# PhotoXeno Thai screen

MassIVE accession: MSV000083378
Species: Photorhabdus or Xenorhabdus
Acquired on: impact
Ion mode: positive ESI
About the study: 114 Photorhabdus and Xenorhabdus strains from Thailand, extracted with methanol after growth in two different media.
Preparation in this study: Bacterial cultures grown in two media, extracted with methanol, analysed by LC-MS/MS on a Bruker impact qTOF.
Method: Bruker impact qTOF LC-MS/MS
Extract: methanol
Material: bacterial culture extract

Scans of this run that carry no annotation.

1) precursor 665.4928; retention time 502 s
<Mz>129.1016 187.1077 196.1340 253.1542 326.2446 329.1829 342.2386 370.2339 442.2656 469.3034</Mz>
<relInt>353 791 589 682 457 999 451 679 339 274</relInt>

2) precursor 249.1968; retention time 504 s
<Mz>100.1107 103.0520 105.0688 108.0435 110.0587 115.9625 117.0680 120.0808 143.0597 156.9695</Mz>
<relInt>530 324 999 363 229 273 374 307 301 206</relInt>

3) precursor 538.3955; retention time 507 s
<Mz>129.1012 130.0639 142.0844 185.1631 196.1352 213.1582 220.1670 227.1721 312.2280 326.2446</Mz>
<relInt>519 536 745 378 739 485 491 401 412 999</relInt>

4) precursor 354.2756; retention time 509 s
<Mz>100.1108 114.0897 128.1071 129.1016 157.1376 185.1640 199.1806 210.1502 227.1750 340.2586</Mz>
<relInt>999 116 57 71 166 59 71 92 67 72</relInt>

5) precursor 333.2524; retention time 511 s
<Mz>114.0903 142.0856 150.1291 185.1648 196.1333 213.1596 220.1677 276.7102 326.2439 327.2473</Mz>
<relInt>316 345 377 183 341 317 991 343 999 197</relInt>

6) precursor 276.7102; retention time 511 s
<Mz>114.0907 129.1013 150.1289 185.1645 191.0850 192.0944 196.1348 205.1010 213.1593 220.0895</Mz>
<relInt>517 332 703 513 199 452 317 292 422 999</relInt>

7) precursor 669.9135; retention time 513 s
<Mz>129.1013 187.1073 329.1820 342.2387 356.2179 370.2337 442.2658 469.3022 470.3038 582.3854</Mz>
<relInt>310 430 827 353 363 999 285 959 259 265</relInt>

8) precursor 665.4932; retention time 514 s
<Mz>129.1016 187.1077 196.1334 253.1552 329.1822 342.2388 356.2184 370.2339 442.2668 469.3014</Mz>
<relInt>556 885 232 350 999 416 381 959 353 572</relInt>

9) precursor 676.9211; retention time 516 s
<Mz>187.1080 267.1704 285.1813 326.2441 329.1820 356.2549 370.2338 384.2495 469.3026 483.3180</Mz>
<relInt>533 726 448 575 844 316 752 999 537 779</relInt>

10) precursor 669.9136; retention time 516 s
<Mz>129.1014 187.1077 326.2438 329.1821 342.2383 356.2180 370.2338 439.3275 442.2663 469.3024</Mz>
<relInt>402 416 612 942 342 629 999 287 288 935</relInt>

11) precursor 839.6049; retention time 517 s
<Mz>196.1334 210.1490 213.1599 326.2442 327.2467 340.2599 439.3281 440.3308 453.3441 566.4275</Mz>
<relInt>180 93 165 999 206 353 384 88 270 196</relInt>

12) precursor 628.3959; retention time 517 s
<Mz>161.0924 232.1288 267.1703 285.1815 345.2115 356.2539 370.2338 384.2480 483.3174 625.4037</Mz>
<relInt>220 862 785 569 336 219 447 999 776 304</relInt>

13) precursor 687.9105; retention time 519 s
<Mz>116.0699 159.0918 285.1236 302.1501 317.1499 360.1714 373.1660 388.1658 389.1688 574.2451</Mz>
<relInt>239 987 675 907 420 425 192 999 219 329</relInt>

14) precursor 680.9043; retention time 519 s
<Mz>187.1077 253.1547 267.1705 285.1815 329.1824 370.2338 384.2497 483.3178 484.3222 596.4000</Mz>
<relInt>393 357 576 370 715 659 991 999 313 324</relInt>

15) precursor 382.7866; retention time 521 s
<Mz>130.0647 142.0862 213.1598 220.1675 276.7091 277.2094 326.2437 327.2464 330.1321 364.1321</Mz>
<relInt>999 138 115 230 304 90 586 83 109 650</relInt>

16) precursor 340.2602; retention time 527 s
<Mz>100.1107 114.0901 142.0860 150.1298 213.1595 220.1669 227.1759 283.7180 326.2435 340.2598</Mz>
<relInt>999 219 221 238 175 379 629 342 676 327</relInt>

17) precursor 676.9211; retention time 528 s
<Mz>129.1014 187.1077 253.1546 329.1821 342.2389 370.2335 371.2369 442.2661 483.3173 484.3203</Mz>
<relInt>210 273 191 548 323 999 187 213 658 183</relInt>

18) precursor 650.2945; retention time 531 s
<Mz>116.0704 120.0797 159.0914 302.1498 321.1611 326.2452 349.1535 388.1651 647.3713 647.8778</Mz>
<relInt>539 664 999 366 465 449 486 407 501 386</relInt>

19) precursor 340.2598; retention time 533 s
<Mz>100.1106 114.0901 142.0850 150.1292 185.1642 196.1325 213.1594 220.1680 276.7095 326.2434</Mz>
<relInt>502 275 188 305 204 222 265 806 525 999</relInt>

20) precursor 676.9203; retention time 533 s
<Mz>187.1077 253.1551 326.2432 329.1825 342.2390 370.2336 442.2655 483.3173 484.3206 596.4004</Mz>
<relInt>341 211 193 654 349 999 252 709 205 187</relInt>

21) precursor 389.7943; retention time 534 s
<Mz>100.1108 142.0855 196.1335 220.1672 227.1762 276.7108 283.7185 326.2439 333.2535 340.2591</Mz>
<relInt>595 642 318 867 372 480 330 999 798 476</relInt>

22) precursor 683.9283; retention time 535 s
<Mz>187.1078 267.1703 285.1805 329.1818 356.2540 384.2489 385.2526 442.2657 497.3328 610.4166</Mz>
<relInt>330 654 425 594 280 999 237 231 559 170</relInt>

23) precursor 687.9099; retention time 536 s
<Mz>187.1078 267.1706 285.1812 329.1819 356.2547 384.2496 385.2525 442.2665 497.3329 498.3358</Mz>
<relInt>287 675 388 568 260 999 227 214 582 195</relInt>

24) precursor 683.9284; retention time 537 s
<Mz>187.1075 267.1705 285.1812 329.1821 356.2547 384.2492 385.2527 442.2658 497.3333 610.4170</Mz>
<relInt>359 549 352 542 244 999 191 180 639 192</relInt>

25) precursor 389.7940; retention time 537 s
<Mz>100.1113 114.0900 142.0857 196.1329 220.1673 227.1758 276.7106 283.7167 326.2443 333.2502</Mz>
<relInt>414 310 451 360 799 300 543 366 999 377</relInt>

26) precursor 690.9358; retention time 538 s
<Mz>201.1232 267.1704 285.1805 343.1964 356.2557 384.2492 385.2513 497.3321 498.3361 610.4167</Mz>
<relInt>292 576 405 483 237 999 223 597 208 194</relInt>

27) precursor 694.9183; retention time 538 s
<Mz>201.1230 267.1700 285.1798 343.1982 356.2548 384.2501 497.3325 691.3200 692.3224 694.9193</Mz>
<relInt>388 719 493 451 309 999 718 712 409 713</relInt>

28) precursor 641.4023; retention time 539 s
<Mz>129.1011 214.1444 253.1548 258.1447 271.1662 342.2375 370.2334 371.2320 483.3180 484.3171</Mz>
<relInt>336 133 167 704 168 341 999 359 523 241</relInt>

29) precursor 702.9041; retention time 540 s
<Mz>130.0857 159.0917 299.1394 316.1668 317.1686 331.1655 360.1695 388.1658 574.2465 702.9064</Mz>
<relInt>250 637 633 999 239 349 271 788 333 469</relInt>

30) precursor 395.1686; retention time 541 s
<Mz>100.1099 114.0891 119.0850 130.0640 142.0844 196.1343 220.1668 235.1792 326.2423 395.1713</Mz>
<relInt>404 471 421 344 368 348 408 358 458 999</relInt>

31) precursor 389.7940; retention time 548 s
<Mz>114.0898 142.0856 196.1337 220.1675 276.7099 277.2117 326.2440 333.2524 333.7529 389.7927</Mz>
<relInt>260 475 256 728 999 346 531 640 344 242</relInt>

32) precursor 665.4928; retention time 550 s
<Mz>119.0848 129.1008 196.1330 213.1591 326.2442 370.2321 437.1942 438.1971 439.3283 665.4932</Mz>
<relInt>260 162 326 169 872 157 999 269 200 149</relInt>

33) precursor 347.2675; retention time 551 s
<Mz>100.1116 107.0480 114.0908 297.1443 306.1495 328.6580 329.6604 337.6653 338.6662 339.1661</Mz>
<relInt>584 494 462 348 565 438 620 999 438 336</relInt>

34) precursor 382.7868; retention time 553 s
<Mz>107.0840 109.0992 118.0375 142.0853 175.0371 220.1682 276.7110 277.2113 326.2449 327.2452</Mz>
<relInt>354 318 211 488 224 461 950 282 999 390</relInt>

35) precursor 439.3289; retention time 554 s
<Mz>114.0896 142.0853 196.1339 213.1603 276.7091 277.2107 326.2434 382.7864 437.1935 439.3289</Mz>
<relInt>55 98 50 77 72 33 173 66 999 110</relInt>

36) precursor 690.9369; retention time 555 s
<Mz>201.1230 267.1692 285.1814 326.2451 340.2580 343.1978 356.2554 384.2496 385.2529 497.3329</Mz>
<relInt>370 506 344 295 475 531 241 999 223 759</relInt>

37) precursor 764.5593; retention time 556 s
<Mz>115.0995 116.0693 196.1350 213.1626 312.2295 326.2427 327.2512 437.1951 439.3286 440.3336</Mz>
<relInt>80 80 323 102 100 999 189 143 407 95</relInt>

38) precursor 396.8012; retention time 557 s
<Mz>100.1110 114.0903 142.0852 227.1755 276.7085 283.7177 284.2189 326.2440 340.2614 340.7612</Mz>
<relInt>775 463 454 501 338 999 388 447 589 353</relInt>

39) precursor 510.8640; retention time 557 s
<Mz>100.1103 114.0903 129.1020 130.0857 142.0856 147.1121 227.1768 283.7173 338.3039 340.2611</Mz>
<relInt>180 126 210 460 193 999 105 120 188 171</relInt>

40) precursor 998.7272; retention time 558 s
<Mz>142.0854 196.1337 213.1604 312.2292 326.2433 327.2469 329.9996 425.3094 439.3276 552.4123</Mz>
<relInt>97 132 181 351 999 175 98 249 477 233</relInt>

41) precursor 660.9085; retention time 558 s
<Mz>129.1017 214.1438 253.1549 342.2389 356.2184 370.2334 371.2363 469.3020 470.3038 554.3418</Mz>
<relInt>360 245 317 398 236 999 182 730 185 273</relInt>

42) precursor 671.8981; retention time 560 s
<Mz>129.1012 326.2447 328.2224 342.2390 356.2184 370.2341 439.3286 469.3017 572.3430 671.8995</Mz>
<relInt>299 427 181 172 324 385 171 279 171 999</relInt>

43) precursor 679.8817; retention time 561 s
<Mz>159.0913 196.1326 210.1489 302.1501 326.2434 327.2499 340.2599 382.2127 439.3279 679.8846</Mz>
<relInt>111 66 75 104 267 67 79 76 63 999</relInt>

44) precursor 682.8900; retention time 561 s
<Mz>159.0909 302.1494 311.1965 326.2446 382.2117 679.5119 679.8836 680.3850 680.8859 682.8926</Mz>
<relInt>220 243 151 291 191 153 891 623 343 999</relInt>

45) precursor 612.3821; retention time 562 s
<Mz>119.0855 129.1023 326.2427 335.1263 340.2623 356.2200 370.2341 371.2369 396.8015 469.2943</Mz>
<relInt>286 658 355 999 364 420 553 280 387 277</relInt>

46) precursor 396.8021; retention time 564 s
<Mz>100.1103 114.0900 142.0854 213.1609 220.1676 276.7097 277.2113 326.2434 333.2509 340.2599</Mz>
<relInt>335 563 688 463 860 999 348 830 336 665</relInt>

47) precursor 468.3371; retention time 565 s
<Mz>100.1103 185.1655 213.1598 257.1624 290.7255 326.2435 340.2619 351.2501 408.2927 468.3383</Mz>
<relInt>738 541 536 433 486 999 733 389 533 982</relInt>

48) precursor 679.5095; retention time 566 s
<Mz>129.1016 196.1331 253.1548 326.2431 338.6709 370.2327 437.1944 649.3682 658.3779 660.8801</Mz>
<relInt>700 866 594 860 999 596 784 586 594 655</relInt>

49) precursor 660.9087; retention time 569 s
<Mz>129.1014 214.1444 253.1542 328.2234 342.2391 356.2175 370.2341 469.3021 470.3057 554.3425</Mz>
<relInt>490 294 257 350 356 877 928 999 279 296</relInt>

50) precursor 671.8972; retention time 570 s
<Mz>129.1017 253.1559 326.2430 342.2378 356.2191 370.2337 371.2363 439.3293 469.3008 671.9001</Mz>
<relInt>500 327 646 294 519 920 220 224 609 999</relInt>

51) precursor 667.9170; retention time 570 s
<Mz>129.1012 214.1438 253.1551 328.2224 342.2388 356.2190 370.2340 371.2359 469.3025 561.3489</Mz>
<relInt>580 260 271 194 382 361 999 196 739 219</relInt>

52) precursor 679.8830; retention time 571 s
<Mz>129.1021 214.1440 263.1082 318.0977 356.2163 370.2350 469.2999 572.3401 572.8447 679.8843</Mz>
<relInt>48 66 44 36 46 91 52 43 56 999</relInt>

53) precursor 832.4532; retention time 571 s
<Mz>159.0922 220.0884 245.1851 281.1165 388.1653 489.2122 629.3641 688.8722 689.3669 689.8717</Mz>
<relInt>999 368 413 251 325 201 201 380 261 212</relInt>

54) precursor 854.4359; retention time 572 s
<Mz>205.1004 220.0880 437.1935 438.1973 439.2012 449.1511 854.4368</Mz>
<relInt>34 79 999 305 50 49 124</relInt>

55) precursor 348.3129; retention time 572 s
<Mz>189.0534 192.0906 205.1018 220.0885 221.0915 231.0806 235.1114 251.0357 289.2625 338.0461</Mz>
<relInt>398 439 260 999 278 273 266 538 761 416</relInt>

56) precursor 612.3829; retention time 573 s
<Mz>189.0545 220.0881 235.1113 252.1142 263.1069 280.1096 281.1141 381.0428 382.0465 399.0526</Mz>
<relInt>769 122 135 328 244 724 259 999 292 448</relInt>

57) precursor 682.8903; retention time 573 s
<Mz>220.0883 280.1093 281.1161 448.1330 449.6539 678.9018 679.8850 680.3848 680.8904 682.8931</Mz>
<relInt>324 159 210 136 141 245 999 761 386 824</relInt>

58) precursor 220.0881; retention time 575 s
<Mz>165.0699 189.0699 190.0770 191.0854 192.0917 193.0959</Mz>
<relInt>103 150 133 999 347 50</relInt>

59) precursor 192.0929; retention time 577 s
<Mz>98.0585 115.0530 152.0615 165.0700 166.0740 176.0620 188.0619 189.0698 190.0768 192.0922</Mz>
<relInt>25 70 76 417 67 27 31 774 482 999</relInt>

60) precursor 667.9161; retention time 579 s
<Mz>129.1015 214.1437 253.1550 271.1654 342.2387 370.2336 371.2367 483.3170 484.3208 561.3517</Mz>
<relInt>254 273 312 174 378 999 175 559 162 269</relInt>
